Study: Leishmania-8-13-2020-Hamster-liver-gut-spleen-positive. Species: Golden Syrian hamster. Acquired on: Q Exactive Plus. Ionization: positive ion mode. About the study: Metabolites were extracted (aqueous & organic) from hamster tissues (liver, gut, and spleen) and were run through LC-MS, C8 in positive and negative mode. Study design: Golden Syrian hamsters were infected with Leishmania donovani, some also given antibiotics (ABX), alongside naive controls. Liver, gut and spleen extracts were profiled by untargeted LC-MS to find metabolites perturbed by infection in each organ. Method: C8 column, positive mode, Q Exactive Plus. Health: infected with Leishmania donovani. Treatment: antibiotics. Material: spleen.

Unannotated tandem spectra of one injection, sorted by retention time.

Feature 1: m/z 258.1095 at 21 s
• 60.0814: 8
• 70.0656: 1
• 71.0735: 2
• 84.0811: 1
• 86.0968: 21
• 87.1000: 2
• 98.9845: 2
• 104.1073: 100
• 112.0508: 2
• 124.9999: 23
• 126.0663: 4
• 133.1055: 3
• 184.0733: 11
• 258.1096: 29

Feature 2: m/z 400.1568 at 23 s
• 87.0559: 1
• 90.0554: 28
• 97.0288: 1
• 132.0768: 100
• 136.0619: 4
• 137.0458: 45
• 148.0037: 1
• 190.0128: 2
• 250.0924: 1
• 251.0958: 1

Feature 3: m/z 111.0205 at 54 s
• 55.0550: 2
• 56.9656: 2
• 68.0500: 3
• 70.0657: 2
• 77.0132: 2
• 78.9993: 3
• 82.0531: 4
• 83.0496: 3
• 83.0608: 7
• 88.0047: 100
• 94.0292: 2
• 97.0099: 70
• 100.0114: 4
• 106.0151: 5

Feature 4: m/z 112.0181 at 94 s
• 56.0502: 3
• 68.0501: 3
• 70.0657: 3
• 79.9967: 3
• 84.0813: 10
• 88.0046: 7
• 89.0023: 100
• 94.0657: 4
• 95.0245: 3
• 95.0607: 4
• 97.0098: 3
• 98.0076: 73
• 100.0115: 8
• 107.0127: 5

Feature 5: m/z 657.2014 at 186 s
• 61.9073: 4
• 70.0658: 4
• 72.0813: 3
• 84.0814: 3
• 86.0969: 7
• 110.0714: 4
• 184.0733: 5
• 482.1176: 3
• 483.1271: 12
• 497.1419: 29
• 498.1497: 48
• 557.1630: 68
• 616.1758: 100
• 657.2050: 3

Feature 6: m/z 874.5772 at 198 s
• 70.0657: 2
• 71.0735: 4
• 84.0813: 2
• 86.0969: 35
• 98.9845: 3
• 104.1073: 4
• 110.0715: 2
• 124.9999: 21
• 184.0733: 100
• 185.0768: 2
• 856.5649: 2
• 874.5756: 4

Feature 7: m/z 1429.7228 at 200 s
• 158.8618: 4
• 483.1260: 6
• 496.1531: 3
• 497.1422: 14
• 498.1495: 70
• 499.1530: 3
• 555.1669: 3
• 557.1625: 59
• 558.1661: 3
• 614.1796: 5
• 616.1755: 100
• 617.1782: 5
• 657.2023: 5
• 1429.7264: 78

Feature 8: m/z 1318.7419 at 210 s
• 104.1074: 1
• 184.0739: 2
• 483.1266: 5
• 484.1327: 1
• 497.1421: 12
• 498.1496: 67
• 499.1540: 1
• 556.1670: 1
• 557.1627: 57
• 616.1757: 100
• 617.1758: 2
• 657.2025: 5
• 799.2413: 29
• 1318.7456: 49

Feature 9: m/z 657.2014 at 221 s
• 57.0705: 4
• 61.9076: 4
• 67.0548: 3
• 71.0861: 3
• 81.0703: 3
• 95.0860: 3
• 184.0737: 3
• 482.1187: 3
• 483.1262: 11
• 497.1423: 32
• 498.1499: 59
• 557.1628: 72
• 616.1761: 100
• 657.1931: 3

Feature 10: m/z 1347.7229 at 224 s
• 184.0736: 2
• 483.1262: 6
• 484.1347: 2
• 496.1519: 1
• 497.1427: 13
• 498.1497: 69
• 499.1512: 3
• 557.1627: 62
• 558.1656: 2
• 616.1757: 100
• 617.1794: 3
• 657.2026: 5
• 799.2419: 2
• 1347.7258: 67

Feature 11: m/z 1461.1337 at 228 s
• 104.1073: 3
• 124.9999: 18
• 184.0733: 100
• 703.5734: 9
• 758.5679: 13
• 941.6334: 3
• 1461.1332: 9

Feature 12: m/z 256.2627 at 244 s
• 55.0549: 6
• 57.0707: 12
• 67.0548: 6
• 69.0705: 8
• 88.0764: 9
• 95.0856: 8
• 102.0921: 8
• 131.0723: 8
• 184.0766: 6
• 201.9022: 6
• 238.0986: 11
• 256.2632: 100
